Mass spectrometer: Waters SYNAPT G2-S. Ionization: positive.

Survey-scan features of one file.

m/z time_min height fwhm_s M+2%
472.275 7.36 1.7e4 4 -
561.291 7.36 1.4e4 8 -
796.334 7.36 1.2e4 6 -
380.125 7.38 3.6e4 5 -
350.169 7.38 2.2e4 4 -
464.248 7.38 1.7e4 9 -
451.232 7.38 1.4e4 13 -
859.451 7.38 1.4e4 4 -
385.244 7.38 1.2e4 13 -
881.434 7.38 1.1e4 4 -
690.393 7.38 1.1e4 4 -
336.153 7.39 2.8e4 6 -
302.150 7.39 2.6e4 9 -
366.164 7.39 2.6e4 5 -
508.241 7.39 1.8e4 5 -
285.123 7.39 1.5e4 10 -
229.155 7.39 1.5e4 27 -
421.242 7.39 1.5e4 5 -
546.288 7.39 1.4e4 14 -
651.349 7.39 1.2e4 6 -
437.237 7.41 2.0e4 7 -
805.374 7.41 1.3e4 5 34
544.555 7.41 1.2e4 5 -
279.170 7.43 1.7e5 5 -
265.116 7.43 9.2e4 5 -
243.134 7.43 6.9e4 5 -
301.152 7.43 3.2e4 5 -
356.122 7.43 3.1e4 6 -
197.128 7.43 2.2e4 5 -
132.102 7.43 1.7e4 13 -
579.675 7.43 1.4e4 5 -
601.300 7.43 9.6e3 6 -
407.227 7.46 3.5e4 9 -
617.314 7.46 2.4e4 7 24
423.222 7.46 9.9e3 6 -
532.287 7.47 4.6e4 6 -
335.106 7.47 4.3e4 5 -
380.181 7.47 2.9e4 6 -
402.163 7.47 2.5e4 4 -
187.108 7.47 1.8e4 6 -
215.103 7.47 1.7e4 4 -
536.271 7.47 1.4e4 7 -
544.289 7.47 1.3e4 5 -
490.263 7.47 1.1e4 17 -
493.227 7.47 9.5e3 10 -
318.181 7.51 6.2e4 4 -
354.200 7.51 1.1e4 8 -
465.232 7.52 6.2e4 5 -
676.387 7.52 3.3e4 3 -
600.227 7.52 2.0e4 6 -
443.250 7.52 1.5e4 8 -
578.246 7.52 1.1e4 4 -
400.148 7.52 1.1e4 9 -
489.264 7.54 3.3e4 6 -
512.318 7.54 1.2e4 8 -
511.246 7.54 1.2e4 5 -
663.298 7.54 1.1e4 8 -
546.278 7.54 1.1e4 8 -
374.228 7.56 1.7e4 7 -
772.419 7.56 1.3e4 4 -
201.123 7.58 3.8e4 5 -
370.137 7.58 3.2e4 5 -
431.250 7.58 3.1e4 5 -
589.295 7.58 1.2e4 5 -
399.260 7.58 1.2e4 6 -
569.322 7.58 1.1e4 4 -
382.195 7.59 3.0e4 5 -
552.290 7.59 2.8e4 5 -
229.118 7.59 2.4e4 5 44
484.313 7.59 2.1e4 5 -
698.408 7.59 2.0e4 4 -
362.169 7.61 1.7e5 9 2
428.179 7.61 2.7e4 3 -
452.248 7.61 2.0e4 4 -
430.266 7.61 1.4e4 5 -
116.071 7.61 1.3e4 11 -
166.086 7.61 1.2e4 16 -
614.321 7.61 1.1e4 4 -
518.282 7.61 1.0e4 6 -
449.273 7.61 9.5e3 7 -
299.100 7.63 5.0e4 4 -
277.118 7.63 4.2e4 4 -
689.360 7.63 1.1e4 4 -
679.327 7.64 1.7e4 6 24
615.313 7.64 1.5e4 6 -
408.213 7.64 1.4e4 5 -
415.195 7.66 3.7e4 4 -
393.213 7.66 2.3e4 5 -
223.108 7.66 1.6e4 4 -
427.771 7.66 1.0e4 4 -
211.144 7.68 4.0e5 4 -
340.187 7.68 1.1e4 10 -
569.314 7.68 9.5e3 4 -
447.244 7.70 2.9e4 3 -
492.244 7.70 1.6e4 10 -
463.289 7.70 9.8e3 5 -
475.325 7.71 8.6e4 4 -
360.213 7.71 3.1e4 10 -
338.111 7.71 1.5e4 5 -
316.129 7.71 1.4e4 4 -
453.343 7.71 1.3e4 4 -
245.128 7.73 1.0e5 4 -
267.110 7.73 2.6e4 4 -
451.218 7.73 1.8e4 13 -
493.228 7.73 1.4e4 5 -
895.392 7.73 1.1e4 4 -
884.401 7.73 1.1e4 6 -
594.276 7.73 1.0e4 12 -
416.179 7.75 1.6e4 5 -
421.228 7.75 1.0e4 7 -
1096.001 7.75 9.5e3 5 -
879.359 7.76 2.9e4 5 -
868.368 7.76 1.8e4 5 -
465.233 7.76 1.6e4 8 -
738.345 7.76 1.3e4 5 -
508.240 7.79 5.8e4 5 -
530.222 7.79 1.6e4 7 -
573.267 7.79 1.4e4 6 -
513.231 7.81 3.1e4 4 -
525.231 7.81 1.8e4 5 -
621.286 7.81 1.5e4 11 -
376.223 7.81 1.5e4 5 -
491.250 7.81 1.2e4 10 -
364.184 7.83 2.4e5 6 2
132.102 7.83 1.8e4 6 -
342.202 7.83 1.7e4 9 -
386.166 7.83 1.7e4 6 -
311.139 7.84 1.5e4 5 -
245.128 7.86 1.5e5 5 -
479.249 7.86 8.1e4 4 7
396.154 7.86 5.4e4 7 -
267.110 7.86 3.0e4 5 -
501.231 7.86 2.0e4 5 -
374.171 7.86 1.3e4 7 -
428.179 7.86 1.2e4 9 -
570.349 7.88 2.1e4 5 -
461.237 7.90 2.4e4 5 -
918.456 7.90 1.2e4 4 -
394.197 7.91 7.2e4 5 -
416.179 7.91 1.8e4 5 -
493.264 7.91 1.7e4 6 -
263.103 7.91 1.2e4 4 -
542.224 7.91 1.0e4 8 -
492.243 7.93 1.7e4 8 -
306.121 7.95 1.5e4 4 -
515.169 7.95 1.4e4 6 12
615.778 7.95 1.1e4 4 -
698.274 7.96 1.4e4 5 -
398.168 7.98 1.0e5 4 -
376.186 7.98 1.5e4 4 -
166.086 7.98 1.4e4 5 -
229.141 7.98 1.3e4 8 -
648.343 7.98 1.3e4 5 -
420.150 7.98 9.8e3 4 -
578.280 8.00 1.7e4 5 -
648.510 8.00 1.6e4 6 -
556.296 8.00 9.5e3 5 -
608.292 8.02 2.5e4 5 -
213.160 8.02 1.7e4 5 -
630.274 8.02 1.1e4 4 -
816.437 8.05 4.4e4 5 -
816.035 8.05 4.0e4 7 -
816.637 8.05 2.7e4 5 -
815.835 8.05 1.9e4 5 -
816.236 8.07 5.0e4 7 -
1020.044 8.07 2.0e4 6 -
1019.793 8.07 1.6e4 6 -
1020.544 8.07 1.1e4 6 -
798.829 8.07 1.0e4 4 -
353.116 8.08 1.3e6 6 5
309.127 8.08 9.9e5 6 4
160.043 8.08 2.3e5 6 4
331.109 8.08 1.1e5 6 4
375.098 8.08 1.1e5 6 5
335.106 8.08 7.6e4 6 4
174.058 8.08 2.6e4 6 -
263.121 8.08 1.7e4 8 -
253.131 8.08 1.6e4 6 -
327.135 8.08 1.5e4 5 -
217.064 8.08 1.5e4 6 -
842.645 8.08 1.5e4 6 -
114.037 8.08 1.4e4 6 -
842.244 8.08 1.4e4 6 -
842.844 8.08 1.0e4 7 -
842.442 8.10 1.9e4 6 -
843.045 8.10 1.6e4 5 -
397.183 8.15 1.9e4 4 -
527.211 8.16 1.3e4 4 -
274.092 8.16 1.2e4 8 -
541.227 8.18 1.3e4 4 -
378.200 8.20 1.2e5 5 -
622.308 8.20 3.0e4 4 -
400.182 8.20 2.1e4 4 -
644.290 8.20 1.5e4 4 -
132.102 8.20 1.5e4 5 -
356.218 8.20 1.4e4 5 -
1151.689 8.25 4.3e4 7 -
1194.841 8.27 3.7e4 8 -
1194.558 8.27 3.1e4 5 -
1192.807 8.28 9.3e4 5 -
